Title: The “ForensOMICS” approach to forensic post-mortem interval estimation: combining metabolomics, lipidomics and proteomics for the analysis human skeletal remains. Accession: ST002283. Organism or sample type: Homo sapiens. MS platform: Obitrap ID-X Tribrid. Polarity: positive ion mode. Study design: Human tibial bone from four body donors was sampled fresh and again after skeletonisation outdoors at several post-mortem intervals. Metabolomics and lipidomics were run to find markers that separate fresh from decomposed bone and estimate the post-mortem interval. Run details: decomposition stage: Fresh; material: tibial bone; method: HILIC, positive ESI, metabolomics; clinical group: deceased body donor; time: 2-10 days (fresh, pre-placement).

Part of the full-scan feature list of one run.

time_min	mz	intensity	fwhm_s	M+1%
8.51	398.239	9.3e4	4	-
8.51	301.186	9.0e4	3	-
8.51	192.138	8.8e4	13	-
8.51	129.102	8.3e4	4	-
8.51	682.495	8.3e4	10	-
8.51	386.239	8.2e4	5	-
8.51	304.299	8.2e4	4	-
8.51	284.206	7.8e4	16	-
8.52	645.464	1.8e5	5	37
8.52	222.121	1.2e5	3	-
8.52	144.101	1.1e5	7	-
8.52	384.235	9.8e4	4	-
8.52	196.105	7.3e4	4	-
8.54	244.165	1.7e5	5	16
8.55	413.250	1.5e5	5	-
8.55	631.279	1.3e5	5	29
8.55	412.255	7.9e4	4	-
8.56	609.297	1.5e5	5	32
8.58	538.261	1.8e5	5	31
8.58	560.242	1.3e5	5	30
8.58	313.197	1.3e5	4	-
8.58	345.144	7.2e4	4	-
8.59	285.191	9.6e4	5	-
8.60	583.282	9.4e4	5	28
8.61	173.459	1.1e5	5	-
8.61	313.186	1.9e5	7	14
8.62	342.213	2.4e5	8	15
8.62	364.195	1.3e5	8	-
8.62	287.182	8.1e4	12	-
8.62	441.208	7.5e4	5	20
8.63	173.462	7.2e4	6	-
8.65	189.123	1.5e5	7	-
8.65	537.265	1.1e5	5	-
8.65	293.158	7.5e4	8	-
8.67	155.092	9.7e4	3	-
8.67	267.142	9.5e4	12	-
8.68	117.102	3.1e5	4	-
8.68	115.086	2.7e5	2	-
8.68	271.176	1.3e5	5	-
8.68	125.986	1.0e5	42	-
8.68	138.066	8.1e4	5	-
8.68	277.126	7.5e4	5	-
8.69	385.171	1.8e5	4	-
8.69	100.075	1.5e5	4	-
8.69	157.097	9.0e4	5	-
8.70	238.116	7.6e4	6	-
8.71	216.134	1.1e5	6	-
8.71	172.107	8.2e4	5	-
8.72	118.086	4.1e5	15	-
8.72	115.086	4.0e5	4	8
8.72	130.159	4.0e5	9	-
8.72	328.197	2.2e5	4	13
8.72	241.154	2.0e5	5	-
8.72	350.179	1.9e5	4	15
8.72	159.112	1.4e5	5	-
8.72	383.228	1.1e5	7	-
8.72	779.449	8.4e4	4	-
8.72	197.103	7.4e4	5	-
8.73	538.260	1.3e5	5	34
8.75	188.139	1.2e5	5	-
8.76	356.228	1.5e5	6	18
8.77	339.202	3.9e5	9	16
8.77	425.250	1.6e5	6	21
8.77	384.235	1.3e5	4	-
8.77	138.054	1.1e5	4	-
8.78	400.182	1.3e5	5	34
8.78	422.164	9.8e4	5	-
8.79	257.160	2.9e5	5	14
8.79	313.197	1.6e5	5	-
8.80	447.232	1.8e5	7	20
8.80	175.118	1.0e5	5	-
8.82	126.054	2.8e5	74	6
8.82	186.123	8.3e4	8	-
8.82	338.179	7.3e4	7	-
8.83	117.138	2.2e5	15	-
8.83	144.101	1.5e5	5	-
8.84	259.176	9.6e4	7	-
8.84	316.197	8.2e4	5	-
8.85	242.149	3.4e5	5	-
8.85	228.145	1.5e5	4	-
8.86	384.224	8.1e4	5	-
8.87	118.086	3.0e5	5	-
8.87	279.142	3.0e5	5	14
8.87	272.160	2.4e5	4	11
8.87	223.107	1.3e5	3	-
8.89	288.921	1.0e5	9	-
8.89	172.107	8.9e4	5	-
8.90	267.142	1.3e5	6	-
8.90	216.922	1.1e5	5	-
8.90	420.884	8.4e4	4	-
8.91	553.852	8.0e4	6	-
8.92	621.840	7.8e4	4	-
8.92	261.130	7.7e4	9	-
8.93	131.081	2.6e5	2	-
8.94	212.114	1.2e5	3	-
8.94	194.089	1.1e5	6	-
8.95	131.081	2.9e5	3	7
8.95	435.232	1.9e5	5	16
8.95	376.195	1.8e5	3	-
8.95	167.079	1.8e5	7	-
8.95	282.119	1.6e5	4	-
8.95	214.129	1.5e5	4	-
8.95	226.166	1.3e5	3	-
8.95	217.104	1.1e5	9	-
8.95	289.126	1.0e5	3	-
8.95	305.156	9.7e4	9	-
8.95	281.158	8.3e4	11	-
8.95	173.078	8.2e4	8	-
8.95	449.211	7.6e4	5	-
8.95	370.219	7.4e4	5	-
8.95	287.182	2.9e5	4	13
8.95	477.242	2.6e5	5	24
8.95	205.069	2.1e5	3	-
8.95	447.232	1.6e5	4	18
8.95	349.183	1.1e5	7	-
8.95	393.209	9.7e4	9	-
8.95	420.185	8.8e4	3	-
8.95	465.244	8.6e4	5	-
8.95	560.242	8.6e4	5	-
8.95	481.261	8.2e4	9	-
8.96	324.163	1.7e5	4	19
8.96	212.100	1.1e5	3	-
8.97	736.855	2.7e5	6	15
8.97	907.324	2.5e5	5	101
8.97	489.242	2.3e5	4	24
8.97	489.206	1.8e5	4	38
8.97	737.356	8.1e4	6	50
8.97	297.152	7.9e4	4	-
8.97	334.147	7.8e4	3	-
8.98	173.461	3.2e5	2	-
8.98	265.126	3.1e5	3	10
8.98	975.312	3.0e5	5	70
8.98	357.153	2.7e5	3	19
8.98	873.330	2.6e5	5	-
8.98	941.318	2.2e5	6	15
8.98	839.337	2.1e5	5	138
8.98	380.190	2.0e5	3	-
8.98	518.268	1.8e5	5	-
8.98	805.344	1.7e5	6	49
8.98	364.195	1.2e5	3	-
8.98	396.235	9.0e4	3	-
8.98	771.350	8.8e4	6	-
8.98	161.103	8.8e4	3	-
8.99	188.139	1.7e5	3	-
8.99	492.253	1.1e5	3	-
8.99	272.171	8.8e4	3	-
8.99	236.100	7.9e4	4	-
8.99	210.121	7.2e4	2	-
9.03	313.197	2.6e5	5	16
9.03	162.050	1.9e5	4	-
9.03	281.904	1.4e5	8	-
9.03	298.024	1.2e5	3	-
9.03	501.986	8.9e4	4	-
9.03	417.879	8.8e4	6	-
9.03	328.197	7.4e4	9	-
9.04	440.249	7.7e4	6	-
9.05	291.142	8.4e4	5	-
9.06	287.182	1.0e5	4	-
9.06	272.160	1.0e5	4	-
9.06	601.305	9.3e4	4	-
9.06	441.208	8.3e4	4	-
9.06	362.179	7.8e4	8	-
9.06	269.171	7.5e4	4	-
9.07	463.190	1.4e5	4	23
9.07	279.142	9.9e4	6	-
9.08	133.133	3.8e5	2	-
9.08	130.159	2.5e5	12	-
9.08	301.186	2.3e5	5	9
9.08	589.305	1.5e5	6	28
9.08	333.152	1.3e5	5	15
9.08	299.218	1.1e5	5	-
9.08	257.160	1.1e5	3	-
9.08	363.199	1.0e5	4	-
9.08	399.234	9.1e4	9	-
9.08	541.308	8.7e4	5	-
9.08	341.218	8.7e4	5	-
9.08	314.134	8.1e4	8	-
9.08	333.202	7.6e4	7	-
9.08	158.092	7.2e4	5	-
9.09	323.168	3.8e5	5	11
9.11	429.245	9.9e4	5	-
9.12	451.227	2.8e5	5	21
9.12	421.216	2.3e5	9	16
9.12	117.073	2.0e5	2	-
9.12	830.374	1.5e5	3	31
9.12	173.459	1.2e5	3	-
9.12	338.179	9.8e4	7	-
9.12	414.234	9.8e4	3	-
9.12	384.224	8.9e4	5	-
9.12	563.290	7.9e4	7	-
9.14	324.163	1.5e5	4	-
9.14	239.111	1.1e5	4	-
9.16	336.163	1.4e5	4	-
9.16	296.008	1.3e5	6	-
9.16	406.205	9.9e4	5	-
9.16	281.157	9.7e4	4	-
9.16	200.139	8.6e4	4	-
9.16	435.232	8.4e4	3	-
9.16	461.211	7.3e4	5	-
9.16	492.253	4.2e5	3	19
9.16	370.208	3.4e5	3	10
9.16	271.175	2.8e5	3	9
9.16	182.089	2.8e5	5	-
9.16	293.157	2.7e5	3	11
9.16	380.190	2.5e5	3	13
9.16	518.268	2.3e5	3	22
9.16	420.221	1.8e5	4	-
9.16	364.195	1.6e5	3	-
9.16	491.258	1.4e5	5	-
9.16	755.528	1.3e5	2	-
9.16	477.242	1.2e5	5	-
9.16	279.133	1.2e5	7	17
9.16	398.239	1.2e5	8	-
9.16	571.928	1.2e5	2	60
9.16	398.287	1.2e5	6	-
9.16	173.459	1.1e5	2	-
9.16	759.337	1.1e5	3	-
9.16	470.271	1.1e5	3	-
9.16	291.142	1.0e5	2	-
9.16	342.212	9.9e4	4	-
9.16	638.469	9.2e4	3	-
9.16	465.242	8.9e4	5	-
9.16	352.032	8.8e4	4	-
9.16	660.482	8.6e4	7	-
9.16	312.115	8.6e4	3	-
9.16	160.107	8.5e4	5	-
9.16	281.100	8.4e4	4	-
9.16	557.913	7.8e4	2	-
9.17	260.992	7.3e4	6	-
9.18	350.962	9.3e4	6	-
9.22	426.198	3.4e5	5	20
9.22	504.253	2.3e5	2	20
9.22	343.197	2.2e5	4	-
9.22	335.168	2.1e5	6	-
9.22	659.981	2.0e5	3	-
9.22	725.519	2.0e5	3	66
9.22	571.427	1.8e5	7	70
9.22	182.080	1.8e5	4	-
9.22	188.139	1.7e5	3	-
9.22	645.464	1.5e5	3	71
9.22	313.186	1.4e5	4	-
9.22	309.152	1.2e5	3	-
9.22	623.450	1.1e5	7	43
9.22	418.205	1.1e5	3	-
9.22	348.163	9.2e4	2	-
9.22	712.396	9.2e4	3	-
9.22	505.388	9.1e4	2	-
9.22	226.044	9.0e4	5	-
9.22	210.121	8.9e4	3	-
9.22	394.205	8.5e4	3	-
9.22	422.164	8.1e4	4	-
9.22	259.176	7.7e4	7	-
9.22	520.284	7.6e4	5	-
9.22	756.031	7.5e4	2	-
9.22	665.417	7.5e4	4	56
9.22	814.072	7.4e4	3	-
9.23	130.159	3.5e5	10	-
9.23	681.492	2.6e5	3	84
9.23	369.213	2.3e5	4	-
9.23	615.453	2.2e5	3	79
9.23	769.544	1.9e5	2	40
9.23	324.163	1.9e5	5	-
9.23	549.414	1.8e5	2	-
9.23	593.942	1.7e5	2	-
9.23	432.221	1.5e5	2	-
9.23	372.224	1.5e5	2	-
9.23	173.462	1.5e5	3	-
9.23	637.968	1.5e5	3	-
9.23	748.033	1.4e5	3	-
9.23	689.490	1.3e5	4	69
9.23	733.516	1.1e5	3	84
9.23	711.503	1.1e5	2	78
9.23	400.218	1.0e5	5	-
9.23	287.170	9.4e4	3	-
9.23	667.979	9.4e4	3	-
9.23	391.196	8.9e4	3	-
9.23	687.430	8.8e4	2	59
9.23	777.542	7.9e4	2	49
9.23	652.410	7.6e4	3	-
9.23	643.404	7.5e4	3	-
9.23	527.903	7.5e4	5	-
9.23	410.239	7.3e4	6	-
9.27	314.181	1.0e5	5	-
9.28	242.149	3.3e5	5	12
9.28	433.216	2.0e5	5	19
9.28	264.131	1.4e5	6	-
9.28	300.201	8.8e4	6	-
9.29	411.234	1.0e5	5	23
9.30	240.099	7.7e4	5	-
9.32	196.105	2.0e5	5	-
9.34	245.149	2.4e5	7	-
9.34	213.123	7.5e4	6	-
9.36	430.913	1.3e5	7	-
9.36	306.893	8.2e4	13	-
9.36	173.460	7.9e4	4	-
9.36	216.922	7.6e4	11	-
9.37	524.292	8.9e4	5	-
9.38	214.129	4.2e5	4	9
9.39	243.144	4.3e5	5	12
9.39	497.271	1.2e5	7	-
9.40	442.192	2.6e5	3	25
9.40	329.181	1.5e5	4	15
9.40	464.174	8.0e4	3	-
9.41	272.171	8.4e4	4	-
9.42	118.086	4.0e5	6	-
9.42	130.159	3.8e5	7	-
9.42	335.218	3.6e5	3	11
9.42	126.054	2.7e5	15	-
9.42	659.479	2.5e5	11	-
9.42	143.081	2.3e5	4	-
9.42	238.115	2.2e5	5	11
9.42	593.440	2.0e5	43	-
9.42	667.476	1.5e5	7	90
9.42	129.102	1.5e5	7	-
9.42	155.081	1.4e5	5	-
9.42	539.244	1.2e5	6	26
9.42	549.915	1.2e5	3	-
9.42	601.939	8.8e4	24	-
9.42	534.264	8.7e4	5	-
9.42	575.289	8.7e4	6	-
9.42	269.160	8.2e4	7	-
9.42	813.570	7.9e4	7	-
9.42	321.152	7.6e4	4	-
9.43	172.107	3.7e5	5	13
9.43	228.133	3.0e5	5	9
9.43	244.212	1.2e5	5	-
9.43	127.086	1.2e5	6	-
9.43	328.196	7.7e4	5	-
9.44	305.960	2.4e5	5	-
9.44	350.179	1.5e5	5	-
9.45	174.123	1.7e5	5	-
9.45	148.003	1.7e5	4	-
9.45	384.969	7.8e4	3	-
9.46	286.186	2.9e5	5	14
9.46	267.142	1.6e5	5	-
9.46	291.142	1.4e5	5	-
9.46	463.227	1.3e5	5	20
9.46	316.981	1.2e5	4	-
9.46	245.160	1.1e5	4	-
9.47	356.203	1.9e5	7	-
9.47	242.149	1.0e5	5	-
9.47	400.218	1.0e5	5	-
9.47	237.972	9.7e4	5	-
9.47	202.118	7.6e4	3	-
9.48	366.174	1.4e5	4	15
9.48	522.263	1.4e5	4	26
9.48	542.291	8.8e4	4	23
9.50	335.168	3.3e5	5	-
9.50	272.160	1.6e5	5	16
9.51	118.086	2.6e5	2	-
9.51	313.186	1.5e5	5	12
9.51	371.240	1.5e5	4	-
9.51	394.208	1.0e5	7	-
9.51	483.219	8.9e4	5	28
9.51	246.144	8.8e4	5	-
9.53	349.891	9.7e4	15	-
9.53	173.459	9.1e4	7	-
9.54	336.163	3.7e5	6	13
9.54	118.086	2.6e5	2	-
9.54	430.913	1.7e5	13	-
9.54	314.181	1.5e5	6	13
9.54	362.925	1.4e5	11	-
9.56	281.904	1.4e5	16	-
9.56	467.260	7.9e4	12	-
9.56	130.159	3.5e5	8	-
9.56	637.466	2.1e5	43	-
9.56	476.305	2.0e5	207	-
9.56	236.148	1.9e5	4	-
9.56	520.331	1.8e5	34	-
9.56	489.242	1.5e5	4	-
9.56	380.190	1.4e5	3	-
9.56	358.208	1.3e5	4	-
9.56	527.401	1.3e5	4	-
9.56	309.152	1.2e5	5	-
9.56	504.253	1.1e5	3	26
9.56	505.388	9.6e4	9	-
9.56	689.991	8.5e4	7	-
9.56	451.227	8.4e4	6	-
9.56	167.154	7.7e4	11	-
9.56	169.169	7.6e4	21	-
9.56	124.086	7.3e4	5	-
9.61	301.197	2.3e5	4	-
9.61	281.100	1.6e5	4	-
9.61	115.086	1.2e5	3	-
9.61	579.285	1.1e5	3	-
9.61	704.508	8.3e4	12	-
9.61	527.903	8.0e4	13	-
9.61	139.122	7.9e4	34	-
9.61	393.209	7.8e4	3	-
9.61	295.137	7.5e4	5	-
9.62	243.144	3.9e5	4	11
9.62	144.982	2.3e5	17	-
9.62	432.279	2.2e5	59	-
9.62	186.134	1.7e5	4	-
9.62	791.558	1.3e5	8	-
9.62	579.424	1.0e5	50	-
9.62	498.900	9.3e4	14	-
9.62	230.197	9.2e4	4	-
9.62	349.182	8.6e4	9	-
9.63	216.922	8.2e4	18	-
